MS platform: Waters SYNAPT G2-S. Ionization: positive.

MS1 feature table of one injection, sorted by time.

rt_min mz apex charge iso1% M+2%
17.16 196.169 4.2e2 - - -
17.16 453.213 3.8e2 - - -
17.16 614.479 3.7e2 - - -
17.22 836.768 7.2e2 - - -
17.22 158.154 6.9e2 - - -
17.22 803.655 6.8e2 - - -
17.22 669.618 6.7e2 - - -
17.22 538.488 6.2e2 - - -
17.22 746.548 5.8e2 - - -
17.22 325.211 5.4e2 - - -
17.22 496.424 5.4e2 - - -
17.22 393.306 3.6e2 - - -
17.28 710.201 1.1e3 1 44 -
17.28 843.668 1.1e3 - - -
17.28 813.628 7.9e2 - - -
17.28 465.344 7.2e2 - - -
17.28 512.418 7.0e2 - - -
17.28 693.177 6.2e2 - - -
17.28 751.525 4.9e2 - - -
17.28 223.144 3.7e2 - - -
17.36 688.198 5.2e3 1 40 14
17.36 170.137 1.0e3 - - -
17.36 764.206 9.9e2 - - -
17.36 564.354 8.1e2 - - -
17.36 760.572 6.4e2 - - -
17.36 832.673 6.2e2 - - -
17.36 640.579 5.6e2 - - -
17.36 809.737 4.4e2 - - -
17.36 230.140 4.0e2 - - -
17.36 700.563 3.9e2 - - -
17.42 613.181 4.8e3 - - -
17.42 608.387 1.1e3 - - -
17.42 607.384 8.6e2 - - -
17.42 261.196 6.4e2 - - -
17.42 149.060 5.8e2 - - -
17.42 835.602 4.6e2 - - -
17.42 730.563 4.2e2 - - -
17.42 733.554 3.8e2 - - -
17.42 163.076 3.8e2 - - -
17.50 227.201 9.0e2 - - -
17.50 281.185 8.1e2 - - -
17.50 459.274 6.3e2 - - -
17.50 399.358 6.1e2 - - -
17.50 520.137 6.0e2 - - -
17.50 151.097 5.7e2 - - -
17.50 634.449 5.5e2 - - -
17.50 371.063 4.8e2 - - -
17.50 179.118 4.6e2 - - -
17.50 776.574 4.6e2 - - -
17.50 255.231 4.5e2 - - -
17.50 325.330 4.4e2 - - -
17.50 747.535 4.4e2 - - -
17.56 663.451 5.1e3 1 49 -
17.56 371.227 1.3e3 - - -
17.56 487.509 1.2e3 - - -
17.56 239.149 8.7e2 - - -
17.56 564.360 7.1e2 - - -
17.56 382.254 5.9e2 - - -
17.56 550.488 5.2e2 - - -
17.56 281.100 4.9e2 - - -
17.56 267.207 4.5e2 - - -
17.56 503.301 4.4e2 - - -
17.56 274.173 3.1e2 - - -
17.64 841.663 1.0e3 - - -
17.64 520.331 8.6e2 - - -
17.64 320.294 6.4e2 - - -
17.64 268.979 6.1e2 - - -
17.64 224.165 5.9e2 - - -
17.64 599.497 4.8e2 - - -
17.64 651.143 4.7e2 - - -
17.64 285.290 4.6e2 - - -
17.64 469.351 4.3e2 - - -
17.64 807.719 4.1e2 - - -
17.70 308.185 3.0e3 - - -
17.70 696.437 5.5e2 - - -
17.70 628.498 4.8e2 - - -
17.70 522.604 4.4e2 - - -
17.70 577.130 4.1e2 - - -
17.76 538.162 2.3e3 - - -
17.76 125.071 1.3e3 - - -
17.76 723.508 1.3e3 - - -
17.76 177.113 1.1e3 - - -
17.76 415.253 1.1e3 - - -
17.76 556.439 1.0e3 - - -
17.76 432.278 9.9e2 - - -
17.76 523.464 9.2e2 - - -
17.76 313.321 7.7e2 - - -
17.76 234.186 7.0e2 - - -
17.76 210.182 6.9e2 - - -
17.76 848.765 6.7e2 - - -
17.76 468.389 6.4e2 - - -
17.76 845.676 6.2e2 - - -
17.76 389.396 5.4e2 - - -
17.76 429.243 5.0e2 - - -
17.76 239.177 4.1e2 - - -
17.76 795.726 4.1e2 - - -
17.76 797.630 3.9e2 - - -
17.76 564.609 3.0e2 - - -
17.84 763.227 1.6e3 - - -
17.84 764.536 8.2e2 - - -
17.84 195.123 7.6e2 - - -
17.84 803.644 6.4e2 - - -
17.84 552.627 6.1e2 - - -
17.84 658.508 5.5e2 - - -
17.84 265.020 5.2e2 - - -
17.84 811.591 4.8e2 1 67 -
17.90 750.520 1.2e3 - - -
17.90 210.185 1.0e3 - - -
17.90 710.205 9.4e2 - - -
17.90 427.389 6.8e2 - - -
17.90 752.639 6.2e2 - - -
17.90 104.107 6.1e2 - - -
17.90 788.606 5.8e2 - - -
17.90 223.180 4.5e2 - - -
17.90 435.367 4.1e2 - - -
17.98 149.024 1.3e3 - - -
17.98 241.236 1.2e3 - - -
17.98 124.087 1.0e3 - - -
17.98 512.416 9.3e2 - - -
17.98 417.034 8.0e2 - - -
17.98 225.196 7.3e2 - - -
17.98 505.103 7.0e2 - - -
17.98 824.773 6.9e2 - - -
17.98 822.756 6.8e2 - - -
17.98 349.330 5.7e2 - - -
17.98 154.123 5.2e2 - - -
17.98 521.136 4.6e2 - - -
17.98 180.102 3.7e2 - - -
17.98 705.501 3.5e2 - - -
18.04 133.086 1.8e3 - - -
18.04 327.201 1.7e3 - - -
18.04 322.212 1.1e3 - - -
18.04 277.190 8.2e2 - - -
18.04 363.311 7.2e2 - - -
18.04 453.213 6.7e2 - - -
18.04 644.492 6.4e2 - - -
18.04 551.328 6.1e2 - - -
18.04 290.175 6.0e2 - - -
18.04 270.314 5.9e2 - - -
18.04 175.134 5.7e2 - - -
18.04 570.596 5.3e2 - - -
18.04 759.558 5.2e2 - - -
18.04 701.413 5.2e2 - - -
18.04 271.153 5.1e2 - - -
18.04 129.139 4.1e2 - - -
18.04 370.388 3.9e2 - - -
18.12 237.196 1.5e3 - - -
18.12 787.619 8.4e2 - - -
18.12 238.180 7.3e2 - - -
18.12 836.762 7.3e2 - - -
18.12 526.430 6.0e2 - - -
18.12 355.217 5.1e2 - - -
18.12 681.491 4.9e2 - - -
18.12 358.066 4.8e2 - - -
18.12 282.207 4.6e2 - - -
18.12 665.446 4.6e2 - - -
18.12 195.114 4.4e2 - - -
18.12 744.551 4.2e2 - - -
18.12 516.538 4.1e2 - - -
18.12 401.238 4.1e2 - - -
18.12 605.542 3.8e2 - - -
18.18 537.165 3.3e3 - - -
18.18 371.227 1.7e3 - - -
18.18 242.284 1.3e3 - - -
18.18 780.156 1.1e3 - - -
18.18 193.145 7.8e2 - - -
18.18 817.673 6.6e2 1 74 -
18.18 212.201 5.4e2 - - -
18.18 212.164 5.4e2 - - -
18.18 262.181 5.3e2 - - -
18.18 590.423 5.2e2 - - -
18.18 509.459 5.0e2 - - -
18.18 347.316 4.8e2 - - -
18.18 839.651 4.6e2 - - -
18.18 628.503 4.5e2 - - -
18.24 705.124 1.9e3 - - -
18.24 752.239 1.6e3 - - -
18.24 307.199 1.1e3 - - -
18.24 341.352 8.3e2 - - -
18.24 311.294 8.0e2 - - -
18.24 614.485 6.6e2 - - -
18.24 413.264 6.2e2 - - -
18.24 182.175 5.6e2 - - -
18.24 788.595 5.4e2 - - -
18.24 512.409 4.7e2 - - -
18.24 236.200 4.5e2 - - -
18.24 428.370 4.4e2 - - -
18.24 842.659 4.1e2 - - -
18.24 403.362 4.0e2 - - -
18.32 214.253 1.8e3 - - -
18.32 476.305 9.2e2 - - -
18.32 228.102 8.4e2 - - -
18.32 782.139 6.3e2 - - -
18.32 792.687 5.8e2 - - -
18.32 226.144 5.7e2 - - -
18.32 732.546 5.4e2 - - -
18.32 253.192 4.9e2 - - -
18.32 313.274 4.7e2 - - -
18.32 728.596 4.4e2 - - -
18.32 837.601 3.3e2 - - -
18.38 780.146 1.3e3 - - -
18.38 429.242 6.3e2 - - -
18.38 256.263 6.2e2 - - -
18.38 441.321 6.0e2 - - -
18.38 845.710 5.7e2 - - -
18.38 751.517 5.7e2 - - -
18.38 318.279 5.4e2 - - -
18.38 185.165 4.7e2 - - -
18.38 813.636 4.6e2 - - -
18.38 267.206 3.9e2 - - -
18.46 459.280 8.4e2 - - -
18.46 280.190 8.3e2 - - -
18.46 380.294 7.0e2 - - -
18.46 523.302 5.9e2 - - -
18.46 184.169 5.2e2 - - -
18.46 218.108 5.1e2 - - -
18.52 273.167 2.1e3 - - -
18.52 296.294 1.4e3 - - -
18.52 192.138 1.3e3 - - -
18.52 519.141 1.2e3 - - -
18.52 665.456 6.9e2 - - -
18.52 166.161 6.5e2 - - -
18.52 112.113 6.3e2 - - -
18.52 837.251 6.0e2 - - -
18.52 165.138 5.1e2 - - -
18.52 267.998 4.3e2 - - -
18.52 250.182 4.1e2 - - -
18.52 538.487 4.1e2 - - -
18.52 262.178 4.1e2 - - -
18.52 782.717 4.0e2 - - -
18.52 665.420 3.8e2 - - -
18.52 125.060 3.7e2 - - -
18.60 283.174 8.7e2 - - -
18.60 241.273 8.3e2 - - -
18.60 309.189 6.4e2 - - -
18.60 261.196 6.2e2 - - -
18.60 284.294 5.3e2 - - -
18.60 236.164 4.8e2 - - -
18.60 151.124 4.3e2 - - -
18.60 678.477 4.3e2 - - -
18.60 158.129 4.1e2 - - -
18.65 311.203 8.9e2 - - -
18.65 788.616 8.6e2 - - -
18.65 564.360 8.1e2 - - -
18.65 224.129 7.0e2 - - -
18.65 764.545 5.0e2 - - -
18.65 285.291 4.3e2 - - -
18.65 760.581 4.2e2 - - -
18.71 199.181 1.1e3 - - -
18.71 539.162 9.0e2 - - -
18.71 178.122 8.7e2 - - -
18.71 153.091 6.8e2 - - -
18.71 343.014 6.4e2 - - -
18.71 281.188 4.4e2 - - -
18.71 435.367 4.1e2 - - -
18.71 832.688 4.1e2 - - -
18.71 240.206 4.1e2 - - -
18.79 268.263 2.6e3 - - -
18.79 614.180 1.7e3 - - -
18.79 323.196 1.1e3 - - -
18.79 416.037 9.5e2 - - -
18.79 668.624 8.8e2 - - -
18.79 631.116 7.3e2 - - -
18.79 166.159 7.0e2 - - -
18.79 251.047 6.4e2 - - -
18.79 409.288 5.6e2 - - -
18.79 468.387 5.2e2 - - -
18.79 681.490 5.1e2 - - -
18.79 696.441 5.0e2 - - -
18.79 813.610 4.2e2 - - -
18.79 496.420 4.0e2 - - -
18.79 567.331 3.1e2 - - -
18.85 184.181 1.8e3 - - -
18.85 781.150 1.3e3 - - -
18.85 779.159 1.0e3 - - -
18.85 753.237 8.0e2 - - -
18.85 354.284 7.3e2 - - -
18.85 792.660 6.8e2 - - -
18.85 210.154 6.5e2 - - -
18.85 603.537 5.7e2 - - -
18.85 709.447 4.8e2 - - -
18.85 828.520 4.3e2 - - -
18.85 524.471 4.2e2 - - -
18.85 827.647 4.1e2 - - -
18.93 723.517 1.3e3 - - -
18.93 607.387 8.4e2 - - -
18.93 371.325 7.1e2 - - -
18.93 685.434 5.3e2 - - -
18.93 546.398 5.0e2 - - -
18.99 652.409 8.3e2 - - -
18.99 320.294 7.0e2 - - -
18.99 465.342 6.3e2 - - -
18.99 208.133 5.1e2 - - -
18.99 279.206 4.9e2 - - -
18.99 725.513 3.6e2 - - -
19.07 689.192 1.2e3 - - -
19.07 307.043 1.1e3 - - -
19.07 740.460 7.3e2 - - -
19.07 349.329 7.1e2 - - -
19.07 388.253 5.8e2 - - -
19.07 328.208 5.7e2 - - -
19.07 633.108 5.6e2 - - -
19.07 272.258 4.9e2 - - -
19.07 195.113 4.5e2 - - -
19.07 783.148 4.3e2 - - -
19.07 281.099 3.1e2 - - -
19.13 170.165 1.5e3 - - -
19.13 723.505 1.2e3 - - -
19.13 182.190 1.0e3 - - -
19.13 307.202 9.4e2 - - -
19.13 376.357 9.0e2 - - -
19.13 459.280 8.0e2 - - -
19.13 665.460 6.2e2 - - -
19.13 178.144 5.7e2 - - -
19.13 516.538 4.7e2 - - -
19.13 503.304 4.4e2 - - -
19.13 759.561 4.3e2 - - -
19.13 777.562 3.6e2 - - -
19.13 224.176 3.3e2 - - -
19.19 227.183 1.0e3 - - -
19.19 533.343 9.0e2 - - -
19.19 522.603 7.8e2 - - -
19.19 340.393 7.7e2 - - -
19.19 305.185 4.9e2 - - -
19.19 198.186 4.9e2 - - -
19.19 221.139 4.8e2 - - -
19.19 244.787 4.6e2 - - -
19.19 325.330 4.4e2 - - -
19.19 204.153 4.3e2 - - -
19.19 693.458 3.8e2 - - -
19.27 210.158 1.1e3 - - -
19.27 342.018 8.5e2 - - -
19.27 374.341 8.2e2 - - -
19.27 349.184 7.3e2 - - -
19.27 831.690 7.2e2 - - -
19.27 325.211 6.0e2 - - -
19.27 193.170 5.1e2 - - -
19.27 628.491 4.0e2 - - -
19.27 327.078 3.8e2 - - -
19.27 684.562 3.5e2 - - -
19.33 752.234 2.4e3 - - -
19.33 605.402 5.6e2 - - -
19.33 335.125 5.6e2 - - -
19.33 166.134 5.1e2 - - -
19.33 565.515 3.8e2 - - -
19.33 151.123 3.7e2 - - -
19.41 198.160 4.8e2 - - -
19.41 220.170 4.7e2 - - -
19.41 834.756 4.3e2 - - -
19.41 103.075 4.2e2 - - -
19.41 233.163 4.2e2 - - -
19.41 846.653 3.2e2 - - -
19.47 305.156 1.4e3 - - -
19.47 781.158 1.1e3 - - -
19.47 153.139 9.1e2 - - -
19.47 399.245 7.3e2 - - -
19.47 786.590 7.1e2 - - -
19.47 347.313 6.4e2 - - -
19.47 269.266 6.2e2 - - -
19.47 764.211 6.0e2 - - -
19.47 261.199 5.8e2 - - -
19.47 761.383 4.8e2 - - -
19.47 787.623 4.7e2 - - -
19.47 335.339 4.6e2 - - -
19.47 773.575 4.0e2 - - -
19.47 110.072 4.0e2 - - -
19.47 355.217 3.9e2 - - -
19.47 665.430 3.6e2 - - -
19.47 162.092 3.5e2 - - -
19.55 343.294 1.1e3 - - -
19.55 487.501 1.0e3 - - -
19.55 763.223 9.6e2 - - -
19.55 429.239 9.1e2 - - -
19.55 732.544 6.8e2 - - -
19.55 432.277 6.7e2 - - -
19.55 824.766 6.6e2 - - -
19.55 652.400 6.2e2 - - -
19.55 211.181 6.1e2 - - -
19.55 431.391 5.1e2 - - -
19.55 747.547 4.1e2 - - -
19.61 781.143 1.5e3 - - -
19.61 176.107 8.1e2 - - -
19.61 652.412 6.9e2 - - -
19.61 822.748 6.6e2 - - -
19.61 363.308 6.2e2 - - -
19.61 633.111 5.8e2 - - -
19.61 299.162 5.4e2 - - -
19.61 271.152 5.3e2 - - -
19.61 379.193 4.7e2 - - -
19.61 517.346 4.6e2 - - -
19.61 829.647 4.4e2 - - -
19.61 570.457 4.3e2 - - -
19.61 252.207 4.2e2 - - -
19.61 158.129 3.6e2 - - -
19.67 207.186 6.8e2 - - -
19.67 701.419 6.8e2 - - -
19.67 816.643 6.5e2 - - -
19.67 270.219 5.0e2 - - -
19.67 716.536 3.9e2 - - -
19.67 302.745 3.7e2 - - -
